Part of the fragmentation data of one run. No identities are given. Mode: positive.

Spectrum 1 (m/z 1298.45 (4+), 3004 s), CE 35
* 1371.441  26
* 1461.124  34
* 1906.740  34
* 1914.469  100
* 1931.625  60
* 1948.267  47
* 1958.086  38
* 1966.554  32
* 1970.163  54
* 1972.788  57
* 1976.801  86
* 1978.138  35
* 1981.803  74
* 1984.034  28
* 1990.364  77
* 1994.418  66
* 1995.095  27
* 1998.959  40

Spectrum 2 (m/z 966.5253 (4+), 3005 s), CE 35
* 1849.710  12
* 1880.612  27
* 1904.495  10
* 1939.367  28
* 1942.876  37
* 1957.036  25
* 1973.630  22
* 1976.226  32
* 1977.153  10
* 1980.099  11
* 1981.868  10
* 1984.656  13
* 1985.889  100
* 1987.937  39
* 1991.236  14
* 1994.281  12
* 1996.279  18
* 1998.245  31

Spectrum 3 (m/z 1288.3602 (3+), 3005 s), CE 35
* 888.081  22
* 1057.638  40
* 1156.485  13
* 1354.211  16
* 1394.847  12
* 1403.739  100
* 1630.899  9
* 1695.042  34
* 1882.849  14
* 1947.088  10
* 1949.387  7
* 1956.403  12
* 1959.782  36
* 1973.259  9
* 1987.274  7
* 1991.008  7
* 1995.847  41
* 1998.835  9

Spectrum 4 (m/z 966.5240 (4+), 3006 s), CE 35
* 1134.464  8
* 1877.923  11
* 1892.348  7
* 1944.764  23
* 1947.212  12
* 1948.595  7
* 1954.967  15
* 1964.684  22
* 1965.792  8
* 1972.373  9
* 1975.572  9
* 1976.666  7
* 1985.945  14
* 1987.776  16
* 1988.819  60
* 1992.681  100
* 1997.503  13
* 1998.981  11

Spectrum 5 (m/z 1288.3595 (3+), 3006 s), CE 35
* 1907.081  16
* 1930.573  48
* 1943.218  100
* 1950.693  95
* 1956.536  17
* 1962.994  20
* 1965.495  25
* 1966.409  16
* 1967.528  23
* 1977.941  23
* 1980.133  23
* 1987.901  36
* 1989.210  65
* 1990.345  41
* 1992.357  28
* 1996.324  80
* 1998.568  16
* 1999.320  19

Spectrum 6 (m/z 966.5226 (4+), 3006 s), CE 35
* 1887.516  34
* 1917.650  31
* 1923.302  30
* 1931.331  64
* 1937.464  45
* 1939.352  56
* 1940.947  78
* 1957.661  72
* 1967.284  43
* 1972.109  67
* 1973.053  29
* 1976.588  38
* 1981.686  38
* 1983.651  30
* 1990.306  48
* 1992.593  100
* 1993.696  36
* 1999.232  61

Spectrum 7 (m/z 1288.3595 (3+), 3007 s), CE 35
* 888.084  16
* 888.711  20
* 1057.636  28
* 1058.808  16
* 1354.490  13
* 1395.328  13
* 1404.135  100
* 1695.266  14
* 1904.417  29
* 1921.502  9
* 1933.691  40
* 1958.926  10
* 1972.058  11
* 1974.597  14
* 1989.948  11
* 1992.702  14
* 1994.590  63
* 1999.883  71

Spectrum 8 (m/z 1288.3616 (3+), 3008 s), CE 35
* 888.137  36
* 1057.486  40
* 1156.496  17
* 1359.854  17
* 1394.987  17
* 1403.772  100
* 1906.533  21
* 1957.211  25
* 1963.990  22
* 1967.833  24
* 1973.331  24
* 1980.407  16
* 1981.287  26
* 1986.583  16
* 1994.007  22
* 1995.358  27
* 1996.960  72
* 1998.130  36

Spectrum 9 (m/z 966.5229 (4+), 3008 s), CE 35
* 1802.604  48
* 1900.821  47
* 1913.079  75
* 1920.994  21
* 1933.762  22
* 1935.878  63
* 1946.424  59
* 1952.896  39
* 1957.405  57
* 1960.099  100
* 1964.048  83
* 1966.763  54
* 1968.773  60
* 1973.064  51
* 1982.412  46
* 1984.285  32
* 1995.303  68
* 1997.951  38

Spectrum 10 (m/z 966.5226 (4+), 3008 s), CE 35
* 805.201  11
* 888.258  29
* 903.313  29
* 929.412  67
* 930.328  9
* 936.291  100
* 937.002  14
* 1057.449  20
* 1354.364  9
* 1403.769  19
* 1404.380  15
* 1964.448  11
* 1965.771  15
* 1968.573  10
* 1973.382  9
* 1983.214  10
* 1997.947  32
* 1998.660  35

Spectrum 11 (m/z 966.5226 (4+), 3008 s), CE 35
* 1907.999  34
* 1927.946  26
* 1934.311  100
* 1938.226  26
* 1939.178  43
* 1946.921  23
* 1963.673  33
* 1970.850  23
* 1971.595  63
* 1973.144  72
* 1977.131  52
* 1981.871  49
* 1982.960  41
* 1987.422  29
* 1991.536  42
* 1992.430  23
* 1994.991  38
* 1998.115  43

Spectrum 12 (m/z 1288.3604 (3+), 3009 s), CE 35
* 1877.926  9
* 1881.903  21
* 1938.694  23
* 1944.728  18
* 1948.741  8
* 1949.533  11
* 1953.337  10
* 1970.522  8
* 1974.089  18
* 1975.925  10
* 1979.990  17
* 1980.658  25
* 1983.512  14
* 1985.904  100
* 1992.794  12
* 1995.105  8
* 1998.692  10
* 1999.468  11

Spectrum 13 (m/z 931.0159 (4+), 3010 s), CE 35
* 857.338  6
* 876.830  10
* 901.860  100
* 902.558  8
* 994.092  9
* 1002.592  8
* 1066.683  8
* 1094.461  32
* 1131.011  7
* 1131.689  10
* 1164.560  53
* 1202.359  6
* 1229.323  10
* 1285.877  12
* 1314.472  19
* 1979.384  7
* 1991.890  6
* 1994.486  48

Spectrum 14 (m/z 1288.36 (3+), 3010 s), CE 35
* 1863.662  20
* 1880.701  27
* 1889.244  41
* 1892.904  22
* 1914.048  27
* 1916.376  52
* 1934.518  27
* 1952.702  34
* 1956.871  74
* 1969.374  29
* 1971.007  18
* 1974.490  20
* 1980.639  28
* 1983.866  33
* 1985.085  100
* 1985.748  19
* 1989.038  21
* 1992.545  21

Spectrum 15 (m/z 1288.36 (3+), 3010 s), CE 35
* 888.208  16
* 1057.569  25
* 1058.637  8
* 1156.630  7
* 1238.879  5
* 1354.401  11
* 1355.039  5
* 1395.051  8
* 1404.110  100
* 1631.301  5
* 1695.347  16
* 1940.553  5
* 1947.829  4
* 1950.829  6
* 1959.871  3
* 1964.860  5
* 1990.739  4
* 1992.823  4

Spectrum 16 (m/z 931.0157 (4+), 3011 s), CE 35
* 857.637  6
* 901.997  13
* 1094.948  11
* 1164.596  14
* 1913.274  10
* 1918.716  5
* 1926.333  6
* 1927.245  6
* 1943.117  14
* 1945.528  15
* 1961.631  5
* 1974.043  100
* 1980.007  5
* 1982.113  42
* 1986.880  25
* 1991.600  25
* 1996.255  10
* 1998.592  10

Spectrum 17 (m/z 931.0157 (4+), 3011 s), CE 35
* 857.674  12
* 876.650  13
* 901.917  100
* 994.064  18
* 1002.802  7
* 1094.622  32
* 1131.026  10
* 1131.684  7
* 1164.620  73
* 1202.366  9
* 1229.364  12
* 1285.665  7
* 1286.391  9
* 1314.096  8
* 1314.707  7
* 1926.826  14
* 1930.822  9
* 1987.630  18

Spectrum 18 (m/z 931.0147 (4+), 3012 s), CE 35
* 857.653  11
* 876.629  7
* 901.896  100
* 993.977  12
* 1002.648  8
* 1094.606  27
* 1131.265  14
* 1164.538  54
* 1202.262  8
* 1229.389  13
* 1285.770  9
* 1314.131  9
* 1892.339  7
* 1936.537  9
* 1937.688  10
* 1938.521  8
* 1953.010  10
* 1972.799  25

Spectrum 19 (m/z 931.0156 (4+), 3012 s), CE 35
* 1164.780  36
* 1887.159  35
* 1904.341  100
* 1921.689  42
* 1924.895  57
* 1936.745  43
* 1939.393  35
* 1943.814  18
* 1968.063  20
* 1971.097  49
* 1973.826  22
* 1974.960  20
* 1977.108  19
* 1978.926  23
* 1986.494  33
* 1987.592  21
* 1989.898  35
* 1998.613  22

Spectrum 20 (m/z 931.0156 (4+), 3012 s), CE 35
* 845.339  5
* 857.531  11
* 859.571  6
* 873.697  7
* 876.655  12
* 901.986  100
* 994.019  8
* 1094.601  32
* 1131.221  12
* 1151.808  5
* 1164.570  55
* 1202.280  8
* 1229.433  12
* 1286.098  9
* 1314.110  6
* 1314.857  9
* 1980.595  12
* 1993.366  6

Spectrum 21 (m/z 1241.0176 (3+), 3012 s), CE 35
* 898.694  17
* 1066.837  23
* 1094.816  28
* 1131.061  58
* 1131.700  27
* 1151.852  35
* 1152.837  15
* 1164.578  47
* 1184.697  17
* 1202.288  57
* 1285.914  76
* 1314.429  58
* 1412.460  42
* 1460.974  26
* 1490.658  81
* 1519.089  17
* 1641.322  100
* 1981.094  15

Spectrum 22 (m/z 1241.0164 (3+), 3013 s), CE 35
* 1066.583  33
* 1094.639  29
* 1131.107  100
* 1151.837  62
* 1164.334  43
* 1184.427  48
* 1202.134  56
* 1264.773  23
* 1285.680  81
* 1314.395  53
* 1412.362  59
* 1460.969  70
* 1490.333  67
* 1519.082  20
* 1640.967  81
* 1641.628  21
* 1931.262  58
* 1978.657  38

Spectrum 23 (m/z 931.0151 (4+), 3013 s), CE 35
* 742.392  5
* 857.460  6
* 859.433  8
* 864.593  6
* 876.512  12
* 901.826  100
* 903.065  5
* 994.074  13
* 1066.634  8
* 1094.482  30
* 1131.339  13
* 1164.459  58
* 1202.131  7
* 1229.320  10
* 1285.715  15
* 1314.418  11
* 1965.491  9
* 1996.052  16

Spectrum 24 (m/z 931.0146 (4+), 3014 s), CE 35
* 857.370  16
* 873.503  21
* 901.840  90
* 1094.335  36
* 1131.127  17
* 1164.401  100
* 1285.564  19
* 1314.249  29
* 1940.369  40
* 1946.290  18
* 1965.015  39
* 1972.991  83
* 1983.638  39
* 1988.114  50
* 1989.435  17
* 1993.669  75
* 1997.481  64
* 1999.899  63

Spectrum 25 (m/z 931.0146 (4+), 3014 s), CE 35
* 857.538  7
* 873.580  6
* 876.572  11
* 901.906  100
* 994.086  12
* 1002.659  6
* 1066.807  11
* 1094.612  32
* 1131.207  12
* 1164.055  8
* 1164.677  50
* 1202.157  7
* 1229.205  12
* 1285.932  11
* 1314.412  14
* 1978.063  6
* 1992.921  8
* 1996.026  6

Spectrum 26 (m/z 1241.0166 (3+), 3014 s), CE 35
* 1066.821  19
* 1094.697  28
* 1131.255  100
* 1151.756  34
* 1164.523  37
* 1184.470  22
* 1202.230  48
* 1264.837  16
* 1285.639  45
* 1286.248  44
* 1314.437  72
* 1412.217  26
* 1412.956  25
* 1460.958  38
* 1490.702  61
* 1641.259  96
* 1951.314  24
* 1958.451  24

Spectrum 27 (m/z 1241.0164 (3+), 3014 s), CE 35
* 898.818  20
* 1066.616  20
* 1094.568  35
* 1131.116  89
* 1151.789  46
* 1164.461  37
* 1184.430  22
* 1202.147  62
* 1264.866  17
* 1285.659  73
* 1314.197  36
* 1412.232  32
* 1461.012  53
* 1490.556  86
* 1519.217  17
* 1641.060  100
* 1983.775  15
* 1985.154  13

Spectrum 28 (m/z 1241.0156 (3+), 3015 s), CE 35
* 898.668  17
* 1066.778  22
* 1094.639  27
* 1131.278  100
* 1151.816  43
* 1164.397  54
* 1184.640  13
* 1202.352  44
* 1264.840  12
* 1285.910  91
* 1314.421  59
* 1412.602  56
* 1460.990  33
* 1490.703  82
* 1519.507  13
* 1590.072  16
* 1641.277  89
* 1980.871  31

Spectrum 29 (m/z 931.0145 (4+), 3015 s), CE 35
* 857.607  9
* 859.768  7
* 873.784  8
* 876.703  11
* 902.053  100
* 994.303  15
* 1002.770  9
* 1066.871  11
* 1094.656  33
* 1131.689  12
* 1164.657  61
* 1202.340  13
* 1229.304  6
* 1229.985  8
* 1285.954  10
* 1314.368  11
* 1967.581  8
* 1991.955  10

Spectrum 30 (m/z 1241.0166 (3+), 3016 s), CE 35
* 898.615  23
* 1002.559  19
* 1066.706  29
* 1094.672  31
* 1131.168  100
* 1151.840  54
* 1164.290  58
* 1184.498  27
* 1202.085  59
* 1285.736  94
* 1314.228  50
* 1412.301  73
* 1460.939  41
* 1490.587  84
* 1519.096  23
* 1641.177  89
* 1984.194  28
* 1991.472  47

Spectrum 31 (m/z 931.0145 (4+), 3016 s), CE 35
* 1890.968  24
* 1936.746  79
* 1938.027  37
* 1952.952  19
* 1958.714  19
* 1965.589  21
* 1969.719  20
* 1972.665  25
* 1978.384  24
* 1979.340  46
* 1981.137  20
* 1986.724  21
* 1988.617  20
* 1990.219  100
* 1992.724  56
* 1993.562  17
* 1994.820  44
* 1998.983  20

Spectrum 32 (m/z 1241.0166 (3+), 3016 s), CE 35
* 898.706  26
* 1094.713  26
* 1131.071  51
* 1131.763  62
* 1151.774  41
* 1164.703  62
* 1184.806  22
* 1202.434  62
* 1285.609  27
* 1286.332  77
* 1314.548  60
* 1412.563  65
* 1460.978  39
* 1490.702  89
* 1640.940  29
* 1641.744  100
* 1989.666  56
* 1993.484  27

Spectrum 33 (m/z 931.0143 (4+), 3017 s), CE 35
* 857.650  7
* 859.764  8
* 873.753  7
* 876.761  15
* 902.019  100
* 994.108  7
* 1002.976  7
* 1066.966  11
* 1094.651  33
* 1131.763  12
* 1151.719  5
* 1164.757  67
* 1229.388  9
* 1286.266  13
* 1314.121  6
* 1314.904  9
* 1915.161  5
* 1925.818  5

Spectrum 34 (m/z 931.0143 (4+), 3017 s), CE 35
* 1864.164  14
* 1916.570  13
* 1920.498  13
* 1935.055  13
* 1941.821  18
* 1946.946  22
* 1947.759  9
* 1957.332  19
* 1961.806  17
* 1964.172  100
* 1966.793  16
* 1968.661  19
* 1973.921  21
* 1979.309  14
* 1981.488  12
* 1987.570  18
* 1989.541  19
* 1991.375  10

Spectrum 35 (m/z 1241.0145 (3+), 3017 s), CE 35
* 1066.825  31
* 1094.726  30
* 1131.349  95
* 1151.832  44
* 1164.809  50
* 1184.503  27
* 1202.493  48
* 1286.223  100
* 1314.125  25
* 1314.825  54
* 1412.181  29
* 1412.964  36
* 1461.028  40
* 1490.653  68
* 1519.487  36
* 1641.224  94
* 1642.012  46
* 1985.535  25

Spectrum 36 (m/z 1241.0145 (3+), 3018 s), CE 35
* 1094.772  32
* 1131.418  100
* 1132.331  43
* 1151.750  39
* 1152.766  34
* 1164.814  58
* 1202.604  81
* 1286.046  85
* 1286.881  46
* 1314.948  62
* 1412.583  51
* 1413.471  38
* 1460.979  34
* 1461.943  34
* 1490.931  53
* 1491.603  41
* 1641.343  79
* 1642.066  78

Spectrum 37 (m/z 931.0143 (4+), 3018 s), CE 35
* 857.807  7
* 874.047  7
* 876.943  13
* 902.203  100
* 994.729  9
* 1095.034  37
* 1131.484  15
* 1164.982  61
* 1202.719  6
* 1229.460  9
* 1230.231  8
* 1286.094  8
* 1315.266  12
* 1971.527  10
* 1972.691  11
* 1980.245  10
* 1988.650  23
* 1994.018  21

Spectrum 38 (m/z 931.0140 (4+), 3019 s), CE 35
* 857.572  8
* 859.503  6
* 873.844  9
* 876.925  12
* 902.057  100
* 994.211  15
* 1002.827  7
* 1066.505  5
* 1067.227  4
* 1094.654  30
* 1131.301  15
* 1151.711  4
* 1164.722  60
* 1202.364  11
* 1229.296  15
* 1286.042  13
* 1314.620  10
* 1996.054  6

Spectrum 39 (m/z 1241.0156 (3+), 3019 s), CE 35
* 898.632  21
* 1094.759  35
* 1131.166  53
* 1131.773  53
* 1151.801  33
* 1164.656  64
* 1184.811  29
* 1202.343  62
* 1285.894  78
* 1314.472  67
* 1412.478  46
* 1413.234  23
* 1460.971  35
* 1461.959  22
* 1490.651  60
* 1491.282  35
* 1641.345  100
* 1642.071  31

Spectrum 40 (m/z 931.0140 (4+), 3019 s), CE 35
* 1094.380  16
* 1753.077  65
* 1848.810  14
* 1851.864  22
* 1923.658  13
* 1928.665  14
* 1942.528  24
* 1953.359  28
* 1959.192  16
* 1964.819  26
* 1967.876  39
* 1973.162  41
* 1979.635  62
* 1980.870  16
* 1984.842  100
* 1996.769  13
* 1997.508  26
* 1998.200  15

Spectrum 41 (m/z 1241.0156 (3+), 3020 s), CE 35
* 1131.472  100
* 1132.300  40
* 1151.874  35
* 1164.879  51
* 1202.667  76
* 1285.988  75
* 1286.791  49
* 1314.636  44
* 1412.632  48
* 1413.425  36
* 1460.965  30
* 1461.990  33
* 1490.821  53
* 1491.560  37
* 1641.370  49
* 1642.206  84
* 1964.031  43
* 1993.938  30

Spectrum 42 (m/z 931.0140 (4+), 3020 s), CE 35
* 857.869  10
* 864.784  6
* 873.941  11
* 876.619  6
* 877.271  8
* 902.237  100
* 903.204  6
* 994.338  14
* 1002.814  6
* 1066.959  11
* 1094.850  32
* 1095.854  5
* 1131.543  13
* 1132.185  5
* 1164.880  63
* 1202.967  6
* 1229.548  8
* 1314.465  9

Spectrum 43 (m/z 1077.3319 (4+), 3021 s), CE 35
* 1915.986  16
* 1925.400  21
* 1948.318  9
* 1950.898  18
* 1959.234  24
* 1960.772  11
* 1965.066  15
* 1968.041  9
* 1973.392  28
* 1976.400  46
* 1980.537  9
* 1982.793  14
* 1983.626  100
* 1988.077  14
* 1989.689  10
* 1990.479  10
* 1996.569  40
* 1998.315  32

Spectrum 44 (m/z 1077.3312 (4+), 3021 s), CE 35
* 1776.157  13
* 1859.907  8
* 1891.706  6
* 1897.781  9
* 1947.502  6
* 1951.936  100
* 1953.286  26
* 1954.232  7
* 1955.226  15
* 1957.098  7
* 1966.912  30
* 1970.989  5
* 1974.929  14
* 1990.745  12
* 1991.954  8
* 1993.092  29
* 1995.889  11
* 1997.524  13

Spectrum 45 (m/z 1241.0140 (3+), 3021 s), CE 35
* 1066.927  29
* 1094.734  31
* 1131.464  97
* 1132.257  44
* 1151.776  42
* 1164.879  75
* 1202.620  85
* 1286.435  100
* 1314.570  39
* 1315.294  39
* 1412.642  63
* 1413.460  31
* 1460.900  31
* 1462.003  31
* 1490.785  55
* 1491.530  37
* 1641.372  69
* 1642.114  81

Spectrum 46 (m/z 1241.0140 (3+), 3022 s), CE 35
* 1894.066  28
* 1904.790  53
* 1933.403  50
* 1943.908  22
* 1958.058  40
* 1966.039  71
* 1969.116  95
* 1970.913  39
* 1974.084  51
* 1976.783  42
* 1979.515  100
* 1982.439  21
* 1983.203  50
* 1987.655  39
* 1989.728  24
* 1993.449  79
* 1996.220  35
* 1998.921  48

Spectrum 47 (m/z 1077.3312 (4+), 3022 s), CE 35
* 1794.934  52
* 1872.217  18
* 1892.248  78
* 1917.882  49
* 1931.387  100
* 1946.514  32
* 1952.602  37
* 1958.392  25
* 1959.238  22
* 1961.729  19
* 1976.893  96
* 1979.351  74
* 1980.700  23
* 1983.883  18
* 1986.103  30
* 1992.553  22
* 1995.767  23
* 1997.917  30

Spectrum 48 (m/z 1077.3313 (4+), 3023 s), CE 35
* 1915.203  8
* 1923.202  9
* 1936.437  10
* 1939.631  29
* 1941.499  18
* 1951.414  35
* 1952.731  31
* 1956.559  12
* 1966.336  25
* 1969.515  8
* 1972.380  8
* 1974.923  8
* 1979.416  26
* 1980.750  41
* 1992.006  100
* 1995.529  10
* 1997.446  20
* 1998.729  9

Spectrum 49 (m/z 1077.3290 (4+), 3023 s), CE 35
* 1885.716  3
* 1913.364  5
* 1922.735  4
* 1925.565  2
* 1938.497  5
* 1950.044  6
* 1959.487  23
* 1960.124  100
* 1963.910  2
* 1968.786  9
* 1973.875  4
* 1984.463  9
* 1985.216  2
* 1986.801  5
* 1990.517  28
* 1991.797  2
* 1992.789  2
* 1998.024  3

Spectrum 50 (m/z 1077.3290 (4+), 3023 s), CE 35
* 1796.381  12
* 1875.120  13
* 1918.245  28
* 1925.507  60
* 1934.167  57
* 1935.343  13
* 1943.844  13
* 1952.939  100
* 1953.863  23
* 1955.006  23
* 1961.811  12
* 1965.360  13
* 1972.511  16
* 1988.360  26
* 1989.934  29
* 1997.159  19
* 1997.885  16
* 1998.715  41

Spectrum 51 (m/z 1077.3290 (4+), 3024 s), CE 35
* 1853.589  13
* 1879.469  100
* 1891.910  15
* 1920.864  34
* 1933.068  15
* 1940.202  29
* 1945.954  57
* 1947.889  12
* 1953.503  14
* 1963.339  15
* 1970.293  13
* 1971.216  12
* 1973.661  17
* 1982.415  28
* 1987.212  43
* 1990.176  56
* 1993.523  17
* 1997.263  29

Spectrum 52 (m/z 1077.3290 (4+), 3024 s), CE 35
* 1905.239  41
* 1913.948  32
* 1921.342  22
* 1933.248  64
* 1945.406  23
* 1952.173  48
* 1954.502  21
* 1957.073  19
* 1959.798  34
* 1962.821  22
* 1963.865  100
* 1974.899  37
* 1979.041  25
* 1979.956  19
* 1981.511  57
* 1984.423  18
* 1985.848  44
* 1997.762  25

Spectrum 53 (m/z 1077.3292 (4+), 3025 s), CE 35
* 1225.189  20
* 1912.290  32
* 1925.099  21
* 1933.435  75
* 1938.281  62
* 1951.419  24
* 1952.925  88
* 1954.292  56
* 1958.488  100
* 1966.208  20
* 1973.020  54
* 1979.004  17
* 1985.234  32
* 1992.829  68
* 1995.407  53
* 1996.179  20
* 1999.031  40
* 1999.724  21

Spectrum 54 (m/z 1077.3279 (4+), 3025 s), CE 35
* 1889.549  24
* 1926.822  15
* 1944.136  25
* 1945.119  98
* 1951.001  26
* 1963.425  25
* 1965.980  30
* 1968.106  36
* 1974.815  12
* 1981.552  27
* 1986.267  66
* 1987.341  17
* 1990.354  25
* 1992.765  21
* 1994.084  18
* 1995.585  22
* 1996.565  100
* 1998.987  36

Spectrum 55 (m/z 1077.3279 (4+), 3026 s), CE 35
* 1877.640  4
* 1903.107  4
* 1916.773  6
* 1919.498  9
* 1937.782  5
* 1952.512  19
* 1957.855  100
* 1960.403  24
* 1961.582  11
* 1968.918  5
* 1970.960  8
* 1974.101  15
* 1986.450  10
* 1988.353  9
* 1989.240  12
* 1991.187  5
* 1995.792  19
* 1996.650  4

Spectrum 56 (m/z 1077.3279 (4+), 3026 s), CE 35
* 1905.115  22
* 1930.330  28
* 1931.329  14
* 1943.538  16
* 1949.851  12
* 1957.579  23
* 1959.326  16
* 1963.488  16
* 1967.458  8
* 1970.383  100
* 1971.970  9
* 1976.032  18
* 1984.414  9
* 1987.624  10
* 1988.452  36
* 1989.290  21
* 1991.467  13
* 1996.500  39

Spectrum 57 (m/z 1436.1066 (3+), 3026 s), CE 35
* 1503.871  37
* 1886.329  25
* 1891.330  48
* 1928.131  57
* 1932.353  26
* 1936.572  40
* 1938.185  35
* 1965.841  72
* 1967.284  100
* 1970.495  97
* 1972.684  71
* 1978.433  49
* 1983.845  69
* 1987.888  53
* 1988.646  33
* 1990.152  29
* 1992.307  28
* 1999.531  32

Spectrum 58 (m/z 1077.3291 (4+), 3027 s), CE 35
* 1174.176  8
* 1951.543  6
* 1958.974  8
* 1962.480  13
* 1965.212  10
* 1968.694  9
* 1972.473  10
* 1975.412  9
* 1977.868  6
* 1982.194  73
* 1983.289  55
* 1984.788  10
* 1986.621  12
* 1988.636  26
* 1990.303  8
* 1991.270  26
* 1993.071  100
* 1999.419  11

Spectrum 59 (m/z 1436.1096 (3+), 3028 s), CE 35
* 1399.366  6
* 1855.504  12
* 1923.438  9
* 1937.315  6
* 1939.110  100
* 1960.592  10
* 1973.214  31
* 1975.286  29
* 1976.231  17
* 1977.516  10
* 1980.379  10
* 1981.219  6
* 1985.726  6
* 1989.896  12
* 1992.755  28
* 1993.909  17
* 1997.954  11
* 1999.784  8

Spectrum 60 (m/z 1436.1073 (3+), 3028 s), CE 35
* 1504.023  5
* 1892.194  5
* 1910.117  6
* 1925.919  12
* 1956.035  37
* 1959.019  32
* 1960.038  5
* 1970.383  11
* 1975.518  6
* 1978.308  6
* 1982.607  19
* 1987.519  62
* 1988.820  5
* 1991.559  12
* 1992.619  100
* 1994.110  19
* 1994.734  5
* 1999.512  34

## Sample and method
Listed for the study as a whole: food metagenome, blank sample
MS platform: LTQ-FT (Thermo Fisher Scientific)
Run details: organism: food metagenome; food: Yogurt
Project: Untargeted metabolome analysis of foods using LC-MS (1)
